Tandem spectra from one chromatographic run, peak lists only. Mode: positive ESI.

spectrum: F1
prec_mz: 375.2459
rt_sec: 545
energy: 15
mass_to_charge: [172.0847,184.8871,185.0204,194.2225,195.9612,206.1549,208.0793,221.0798,236.9934,238.0168,240.9190,246.9267,249.1034,254.8261,256.2270,259.1990,276.0472,287.2979,289.9048,302.9136,318.1327,338.2637,345.1436,346.9129,354.9818,360.8199,373.2679,375.2487]
relInt: [17,9,15,9,12,10,11,8,8,9,11,8,20,7,8,14,8,9,8,8,17,11,12,9,8,8,14,100]

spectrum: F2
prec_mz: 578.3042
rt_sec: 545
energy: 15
mass_to_charge: [137.0186,164.9193,184.8862,194.0070,256.9550,290.8139,303.1868,314.1758,317.1520,326.8391,360.7826,361.1892,375.7029,378.3561,415.2103,423.2930,425.3235,426.7668,448.8485,448.9420,454.4523,476.3320,479.5547,481.3560,529.8513,535.3538,555.3190,578.3035]
relInt: [9,11,19,7,8,6,7,7,6,8,7,9,13,9,6,15,9,7,12,8,11,6,12,8,8,8,24,100]

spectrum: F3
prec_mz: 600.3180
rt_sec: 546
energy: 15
mass_to_charge: [180.8922,184.8883,202.8577,205.0794,229.1374,240.0509,254.9220,258.1911,290.8750,304.0968,316.1879,327.2229,328.8638,329.9468,360.8781,393.2082,395.1304,415.0734,430.2664,463.2390,495.2598,502.2906,543.2564,558.3230,585.3436,596.9275,597.1251,600.3119]
relInt: [66,46,80,54,71,69,57,66,49,100,60,51,71,46,66,54,54,77,91,63,49,51,66,51,83,80,54,63]

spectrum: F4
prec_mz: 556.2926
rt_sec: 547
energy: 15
mass_to_charge: [140.0687,159.1301,164.9203,184.8870,198.8720,226.9501,227.0270,227.9500,246.0455,255.7332,260.8007,307.7997,322.8631,360.8905,364.7664,365.1675,385.2059,393.1952,410.4390,425.2948,436.2515,454.7899,462.7036,490.0111,495.2514,548.6079,551.2978,556.2909]
relInt: [21,19,51,22,22,21,33,20,20,29,31,19,17,34,25,19,19,25,22,21,19,17,20,35,24,29,21,100]

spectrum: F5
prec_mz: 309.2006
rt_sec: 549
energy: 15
mass_to_charge: [117.1137,118.8554,126.0850,137.1270,142.0919,149.0229,153.1767,163.0079,177.1580,179.0378,180.9969,184.1098,184.8865,194.2212,195.1686,204.0423,217.1942,221.1237,222.2077,231.8198,234.7509,258.1018,281.9466,282.1704,286.9085,287.8339,292.2482,300.3629]
relInt: [72,40,41,74,62,90,59,40,50,38,51,41,49,43,38,100,46,46,39,41,48,40,45,51,43,45,45,38]

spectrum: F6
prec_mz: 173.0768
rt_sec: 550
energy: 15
mass_to_charge: [118.0599,125.9613,132.0804]
relInt: [89,100,70]

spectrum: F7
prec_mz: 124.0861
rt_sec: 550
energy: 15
mass_to_charge: [113.3545,124.0874]
relInt: [9,100]

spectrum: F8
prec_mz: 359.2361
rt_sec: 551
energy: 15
mass_to_charge: [142.9868,182.8925,211.1327,213.1017,220.0063,236.1196,236.1599,258.0820,281.8723,299.7326,341.3346,359.2360]
relInt: [6,5,8,4,6,6,4,9,13,5,7,100]

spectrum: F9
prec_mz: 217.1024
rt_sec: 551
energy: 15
mass_to_charge: [114.9932,115.0573,144.0803,145.0839,148.0854,162.1274,174.0874,177.0537,177.0995,189.0941,202.1177]
relInt: [55,47,63,37,39,55,73,100,55,39,49]

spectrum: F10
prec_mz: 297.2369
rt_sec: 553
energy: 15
mass_to_charge: [106.9555,130.1672,131.8353,163.8042,165.0709,167.1461,168.9119,175.7949,178.8449,179.2223,189.1834,191.8507,214.0939,223.1102,237.1300,240.2234,241.2655,252.0845,255.1576,255.9785,267.8051,270.7281,279.7946,279.9684,289.8008,292.6966,293.7668,297.2380]
relInt: [22,18,16,17,15,15,14,14,21,13,22,15,13,13,23,14,14,24,15,19,14,16,15,18,13,16,21,100]

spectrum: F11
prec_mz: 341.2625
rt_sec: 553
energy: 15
mass_to_charge: [104.9761,116.8484,217.0750,227.2551,248.7605,279.0993,282.1150,282.2402,287.1501,289.1393,296.2927,297.1667,304.1587,306.8365,320.2489,320.9202,328.3802,329.3039,330.1372,331.9105,334.2580,341.2630]
relInt: [3,4,1,2,2,2,2,2,2,4,2,3,3,2,3,1,3,2,3,3,2,100]

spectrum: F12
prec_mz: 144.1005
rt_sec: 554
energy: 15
mass_to_charge: [117.0562,144.0995,144.1044]
relInt: [60,100,38]

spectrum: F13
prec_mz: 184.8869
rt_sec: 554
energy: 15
mass_to_charge: [126.0896,133.0894,148.0912,169.0916]
relInt: [48,100,39,41]

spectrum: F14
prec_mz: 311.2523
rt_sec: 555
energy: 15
mass_to_charge: [106.0856,134.1050,140.0689,145.1008,147.9608,148.9861,149.0249,159.0648,159.0978,165.0748,171.0804,180.0891,186.0989,235.1105,237.9973,266.8687,285.1861,294.0715,311.2478,311.2542]
relInt: [29,58,48,46,35,52,100,31,38,29,38,48,37,38,33,46,65,38,36,80]

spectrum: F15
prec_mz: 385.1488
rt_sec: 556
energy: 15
mass_to_charge: [104.9354,105.0697,112.9152,112.9409,135.0890,138.9142,166.2050,177.2169,178.0571,197.2012,198.0338,198.7674,220.1853,228.8913,245.0557,266.7460,269.1490,271.3412,273.0325,276.2969,305.2345,317.1063,319.0067,319.1901,321.7017,329.1699,377.7838,378.4073]
relInt: [62,50,53,68,53,59,51,100,71,59,62,51,57,56,76,50,62,51,66,59,69,51,69,50,53,54,71,54]

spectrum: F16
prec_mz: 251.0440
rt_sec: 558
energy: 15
mass_to_charge: [153.0690,167.0712,168.0760,175.0148,178.0460,191.1378,193.0249,194.1379,197.0631,198.0736,223.0904]
relInt: [100,39,28,33,28,44,35,63,31,41,28]

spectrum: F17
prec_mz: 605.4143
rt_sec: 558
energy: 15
mass_to_charge: [119.0437,185.8881,200.8585,200.8634,210.9913,216.8380,235.8537,240.0041,240.9870,262.8656,269.7222,274.7904,303.1808,305.2460,342.8589,344.8447,353.3382,355.1302,373.1686,375.8494,433.3592,479.2021,495.2838,535.0623,577.1746,605.4225]
relInt: [20,16,27,33,31,35,21,16,34,20,40,16,48,32,38,20,17,17,16,20,18,29,29,22,35,100]

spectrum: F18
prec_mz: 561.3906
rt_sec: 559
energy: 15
mass_to_charge: [109.0998,115.9638,137.0338,140.0670,148.9274,169.9570,174.0094,281.2911,282.2732,301.2043,306.8472,360.0066,378.9878,386.0761,406.7762,421.1867,423.9677,427.2362,445.1743,447.9074,458.0946,463.1917,502.8273,504.1562,520.3955,520.5010,547.4271,561.3829]
relInt: [16,17,17,21,13,22,17,38,26,18,17,18,23,17,14,22,12,16,21,13,17,16,23,12,14,13,14,100]

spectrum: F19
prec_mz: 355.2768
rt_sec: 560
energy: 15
mass_to_charge: [130.0766,145.0970,158.9608,163.1356,164.0307,184.8868,197.0661,226.0665,231.1384,255.1364,265.2952,296.9182,319.1507,319.1626,339.1712,355.2746]
relInt: [8,5,3,8,6,7,5,7,13,6,4,5,4,4,4,100]

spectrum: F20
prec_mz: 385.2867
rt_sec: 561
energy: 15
mass_to_charge: [105.0336,119.9420,129.8235,130.9095,149.9186,157.0363,169.1000,184.8867,200.9142,210.0639,235.0090,250.7350,269.0369,295.1490,298.8583,314.2446,318.7939,319.7467,328.7686,332.2689,346.9855,354.1588,356.1382,360.7160,364.2696,366.8186,375.1000,385.2849]
relInt: [18,9,8,8,9,8,9,29,10,9,8,11,8,10,14,12,11,11,9,12,18,9,9,10,13,9,8,100]

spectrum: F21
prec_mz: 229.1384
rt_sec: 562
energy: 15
mass_to_charge: [114.0884,118.0612,131.0500,145.0963,158.0925,159.0999,161.0799,171.0747,174.1248,188.1117,188.1372,189.0737,189.1318,192.1304,229.1394]
relInt: [47,49,65,45,39,57,41,43,100,29,51,57,53,57,46]

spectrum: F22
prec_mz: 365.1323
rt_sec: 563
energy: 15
mass_to_charge: [164.9198,171.0060,181.0995,214.0912,224.8790,231.0623,231.0927,300.8896,309.1410,321.1314,326.9603,328.8255,365.1339]
relInt: [15,16,22,19,15,20,19,41,15,33,16,15,100]

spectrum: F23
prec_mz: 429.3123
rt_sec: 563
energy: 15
mass_to_charge: [135.1187,158.9627,159.0241,167.1014,185.8361,186.8922,186.9107,200.8579,224.1122,224.8690,225.0322,246.8047,252.9828,254.1470,280.0926,289.0402,291.1153,302.1324,311.2947,317.1541,348.6931,349.1736,353.1556,371.1551,371.2319,390.2387,416.7758,429.3144]
relInt: [6,6,4,7,5,6,5,8,10,9,7,4,5,10,4,6,5,4,16,6,4,7,7,5,4,6,4,100]

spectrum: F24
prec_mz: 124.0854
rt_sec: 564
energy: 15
mass_to_charge: [100.0392,102.8685,104.9387,108.0389,108.0579,109.1067,110.0695,110.9939,113.0738,113.9114,117.8524,118.9036,124.0858]
relInt: [40,100,41,49,56,46,59,49,51,67,38,41,36]

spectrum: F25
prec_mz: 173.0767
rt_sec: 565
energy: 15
mass_to_charge: [104.0499,132.0803,134.0795,136.0516,143.0874,144.0787,157.1501,159.1017]
relInt: [48,77,61,100,45,81,45,81]

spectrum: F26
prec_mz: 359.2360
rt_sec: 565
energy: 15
mass_to_charge: [135.0913,166.1693,169.9589,175.8307,184.8857,184.9754,218.1150,224.9021,229.7719,266.8615,274.0428,294.0025,317.7721,318.2453,319.2254,327.9560,330.1729,332.1077,342.2345,342.2475,344.9391,356.3198,359.2355]
relInt: [7,4,6,2,3,2,3,2,3,3,2,2,2,3,3,3,5,3,3,3,5,2,100]

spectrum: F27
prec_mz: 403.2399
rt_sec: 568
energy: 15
mass_to_charge: [120.9456,139.0831,150.1301,169.0454,174.0022,195.9906,200.8683,201.0466,219.0508,229.0815,230.1458,243.0882,248.1946,283.2579,295.0813,303.0984,303.1490,349.1723,351.1472,357.8937,359.2977,363.1925,384.7622,403.2410]
relInt: [44,54,69,56,51,36,44,72,44,36,100,62,41,69,36,64,38,38,92,51,59,56,38,69]

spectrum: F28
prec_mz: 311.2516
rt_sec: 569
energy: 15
mass_to_charge: [146.0555,153.9872,155.9771,160.1956,166.0637,172.1530,177.0576,179.1106,184.7858,184.8842,184.9797,188.0502,190.0304,208.1146,209.1115,211.1330,215.0766,237.7353,245.2950,248.2573,252.1082,279.9641,280.0199,290.7817,291.7094,296.2933,307.0206,311.2499]
relInt: [5,6,5,6,7,7,8,5,7,7,9,5,9,5,6,6,8,6,6,6,5,7,6,11,5,8,9,100]

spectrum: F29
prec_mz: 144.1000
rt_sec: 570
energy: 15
mass_to_charge: [103.9570,105.9520,107.0503,118.0633,127.0527,128.0475,144.1023]
relInt: [22,15,15,23,22,39,100]

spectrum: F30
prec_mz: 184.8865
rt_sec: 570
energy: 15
mass_to_charge: [105.9520,156.0628,157.0886,170.0855,171.0849,173.0941]
relInt: [42,100,78,39,53,47]

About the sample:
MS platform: Waters SYNAPT G2-S
